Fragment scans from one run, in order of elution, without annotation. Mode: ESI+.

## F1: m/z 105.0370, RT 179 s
over 70%: 105.035

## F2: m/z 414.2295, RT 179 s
over 70%: 403.226 403.723 | 30 to 70%: 187.102 411.731 408.234 262.137 399.271 373.006 411.202 328.020 244.050 195.064 232.955 411.703 351.107 377.341 404.236 295.087 | 10 to 30%: 296.963 351.200 370.964 392.214

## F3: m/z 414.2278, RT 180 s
over 70%: 411.219 403.221 412.244 | 30 to 70%: 322.916 404.224 176.861 362.222 403.708 403.734 249.036 356.887 391.202 133.084 412.721 253.128 378.161 395.017 294.971 412.099 375.022 267.157 187.018 299.144 370.214 324.957 376.063 404.148

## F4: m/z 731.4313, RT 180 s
over 70%: 346.026 728.439 406.135 579.895 | 30 to 70%: 643.157 450.002 705.945 464.878 729.402 406.977 558.850 373.871 529.817 300.933 653.842 629.286 727.458 717.900 | 10 to 30%: 652.500 705.491 511.908 | up to 10%: 683.043

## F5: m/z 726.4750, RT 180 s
over 70%: 709.435 309.196 467.082 583.148 310.955 | 30 to 70%: 586.386 710.443 603.360 424.924 493.265 661.634 636.117 638.333 666.207 233.138 347.241 543.942 313.948 554.212 590.894 | 10 to 30%: 555.196 510.060 301.161 | up to 10%: 143.877

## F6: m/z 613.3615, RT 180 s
over 70%: 546.506 513.589 491.088 575.982 360.187 449.407 445.250 465.063 511.611 342.118 559.076 | 30 to 70%: 321.934 569.312 518.910 551.994 251.072 611.340 487.159 450.201 | 10 to 30%: 447.440 161.817 | up to 10%: 409.166

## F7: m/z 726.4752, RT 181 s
over 70%: 709.431 | 30 to 70%: 671.115 523.074 535.096 342.202 591.107 342.795 184.051 723.370 345.182 327.195 516.325 | 10 to 30%: 593.029 479.962 534.130 712.424 521.269 669.122 681.058 534.875 629.266 579.119 599.325 366.247 663.027 436.809 665.406 177.107 710.425 343.809 688.232 315.102 724.585 705.491 722.439 648.749

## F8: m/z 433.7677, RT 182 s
over 70%: 425.237 | 30 to 70%: 384.203 431.983 409.055 385.208 431.693 177.107 214.913 432.155 217.024 422.757 384.234 415.928 | 10 to 30%: 250.924 403.233 414.744 206.933 219.977 414.257 425.731 248.995 249.121 224.220 265.064 405.197 261.812 391.875 263.970

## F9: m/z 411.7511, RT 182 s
over 70%: 403.224 | 30 to 70%: 251.154 285.161 362.729 370.230 362.237 236.143 362.688 341.239 377.198 388.966 253.135 301.060 299.202 363.188 371.735 403.728 129.048 362.196 369.185 | 10 to 30%: 359.240 133.086 264.885 310.156 278.866 177.113 374.687 388.233 393.228 362.930

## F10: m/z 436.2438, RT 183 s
over 70%: 425.239 | 30 to 70%: 433.725 401.975 | 10 to 30%: 411.707 258.887 400.011 434.260 433.257 416.241 336.963 376.071 219.125 433.217 425.736 426.250 384.701 430.165 384.193 130.979 421.142 333.150 423.211 374.179 350.247 405.930 410.263 277.025 203.984 430.029

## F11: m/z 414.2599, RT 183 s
over 70%: 392.238 394.206 403.719 355.355 353.815 152.097 307.264 411.214 371.877 403.221 373.213 412.373 412.749 327.192 | 30 to 70%: 403.329 411.344 348.172 357.952 301.008 261.995 392.829 393.677 | 10 to 30%: 393.922 392.415 214.849 302.166 405.301

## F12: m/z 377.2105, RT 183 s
over 70%: 366.713 247.128 374.702 236.137 257.244 261.133 230.079 262.137 238.088 | 30 to 70%: 302.180 133.114 355.704 215.132 366.217 355.186 312.807 352.014 221.079 265.125 204.917 262.978 318.959 293.183 | 10 to 30%: 276.277 | up to 10%: 168.075

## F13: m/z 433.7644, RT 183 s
over 70%: 425.238 | 30 to 70%: 149.014 129.059 247.137 432.193 354.429 133.089 374.899 101.058 384.201 392.202 352.839 415.251 288.037 347.719 425.736 388.295 133.990 365.900 414.242 415.737 377.132 329.182 426.237 | 10 to 30%: 244.993 338.056 431.271 381.204 407.210 134.089 195.006

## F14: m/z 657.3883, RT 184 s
over 70%: 395.907 655.776 605.610 494.799 425.432 601.035 655.353 297.992 617.888 547.962 511.260 559.131 613.169 | 30 to 70%: 525.082 578.381 598.127 233.253 552.924 521.905 617.922 309.067 341.231 482.934 600.455 636.443 393.772 419.225 175.037 653.391 502.752 519.131 588.995 591.818 632.839 495.343 654.412

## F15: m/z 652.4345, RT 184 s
over 70%: 177.113 325.032 577.429 621.116 635.381 341.838 591.895 300.839 207.056 567.414 611.067 271.818 590.928 627.609 | 30 to 70%: 471.884 365.139 555.637 463.845 583.546 441.266 591.363 632.523 635.440 516.817 637.384 518.782 431.189 300.901 585.167 397.250 365.938 636.391 264.979 564.824 445.308 520.896

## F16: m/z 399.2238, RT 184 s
over 70%: 396.719 388.224 379.214 397.226 362.216 308.189 388.710 389.225 | 30 to 70%: 345.105 261.129 339.022 243.153 289.044 309.231 331.224 114.062 280.966 318.192 374.075 151.012 337.306 397.254 313.208 | 10 to 30%: 305.005 243.115

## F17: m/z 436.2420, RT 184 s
over 70%: 426.244 242.142 425.247 | 30 to 70%: 295.172 396.865 351.223 425.750 125.939 399.207 264.934 395.879 222.142 393.910 428.157 339.183 392.841 399.704 307.073 384.213 189.889 335.154 213.896 334.251 396.390 165.086 217.112 380.191 401.229 423.215 314.134 133.086 397.270

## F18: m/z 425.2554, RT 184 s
over 70%: 384.201 384.704 407.487 | 30 to 70%: 328.178 235.083 399.207 384.238 356.199 385.216 374.190 373.698 382.224 423.219 321.209 365.219 367.245 370.991 421.951 406.178 243.118 406.247 407.864 423.297 340.849 388.264 | 10 to 30%: 376.808 250.990

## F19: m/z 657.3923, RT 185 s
over 70%: 541.920 546.436 379.121 458.236 598.098 188.955 655.379 504.136 | 30 to 70%: 426.060 274.986 426.972 454.771 311.875 304.908 599.841 521.746 654.422 513.742 617.907 202.954 293.033 | up to 10%: 401.873 545.264

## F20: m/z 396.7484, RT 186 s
over 70%: 388.218 388.711 366.205 | 30 to 70%: 247.127 389.209 236.143 267.101 231.963 350.187 358.162 336.919 113.983 393.200 301.136 | 10 to 30%: 349.186 337.069 389.158 335.678 | up to 10%: 96.024 377.213

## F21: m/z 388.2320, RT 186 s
over 70%: 386.248 177.110 317.079 367.947 313.173 386.158 377.233 277.168 324.889 347.140 352.843 | 30 to 70%: 361.188 149.021 366.867 363.195 280.870 317.164 369.911 345.870 127.145 | 10 to 30%: 263.931 | up to 10%: 250.256

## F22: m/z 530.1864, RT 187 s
over 70%: 479.199 | 30 to 70%: 479.699 528.161 | 10 to 30%: 492.164 447.780 470.202 319.763 487.677 528.379 480.193 495.259 450.753 509.161 174.075 392.025 465.183 437.962 487.769 233.071 422.188 445.715 470.657 436.215 450.243 151.078 419.213 445.787 484.519 417.167 527.684 92.021 415.020 485.053 328.871 337.931

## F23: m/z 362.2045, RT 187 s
over 70%: 351.700 351.212 162.134 352.197 | 30 to 70%: 301.212 304.918 230.952 339.975 198.052 218.113 297.007 317.919 325.667 322.083 232.082 236.207 231.028 303.038 321.209 125.986 325.854 307.146 300.912 298.855 | 10 to 30%: 210.116

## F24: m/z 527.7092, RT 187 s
over 70%: 479.202 428.225 | 30 to 70%: 428.728 480.197 507.909 477.198 | 10 to 30%: 466.737 468.209 421.191 479.713 337.971 428.763 476.073 493.273 476.694 476.192 211.095 423.166 429.228 495.277 323.220 448.256 517.795 378.776 430.243 447.284 467.722 469.199 207.064 321.116 393.022 354.879 435.185 443.144 472.926 481.205

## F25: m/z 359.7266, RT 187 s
over 70%: 196.077 120.050 349.733 351.705 306.021 298.167 241.014 280.873 350.217 351.200 | 30 to 70%: 210.890 232.121 303.121 300.957 298.872 307.177 307.924 195.940 298.033 261.120 299.003 270.978 292.808 277.767 | 10 to 30%: 279.065 | up to 10%: 352.148

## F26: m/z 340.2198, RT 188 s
over 70%: 177.110 221.140 | 30 to 70%: 133.086 340.221 155.095 199.125 313.250 317.143 293.029 323.198 338.112 158.975 279.258 163.952 208.941 265.164 326.012 173.077 | 10 to 30%: 324.756 145.016 204.854

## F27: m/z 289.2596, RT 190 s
over 70%: 184.165 | 30 to 70%: 146.118 274.224 128.118 265.021 250.032 140.108 144.121 144.102 287.062 183.120 273.220

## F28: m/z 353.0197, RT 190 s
over 70%: 294.154 166.088 | 30 to 70%: 150.977 346.203 144.076 346.307 | 10 to 30%: 327.159

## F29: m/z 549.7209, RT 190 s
over 70%: 501.212 450.243 | 30 to 70%: 501.705 492.230 493.219 | 10 to 30%: 508.995 360.157 189.042 352.084 538.516 547.771 146.091 505.092 450.738 466.721 490.221 498.714 499.723 491.246 318.086 539.999 547.696 526.998 449.225 502.245 490.717 414.205 508.133 512.011 527.499 461.119 223.012 386.981 458.721 486.048 352.951

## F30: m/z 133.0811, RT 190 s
over 70%: 112.976 114.106 98.095 | 30 to 70%: 120.021

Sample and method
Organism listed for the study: Homo sapiens
Acquired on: maXis
Preparation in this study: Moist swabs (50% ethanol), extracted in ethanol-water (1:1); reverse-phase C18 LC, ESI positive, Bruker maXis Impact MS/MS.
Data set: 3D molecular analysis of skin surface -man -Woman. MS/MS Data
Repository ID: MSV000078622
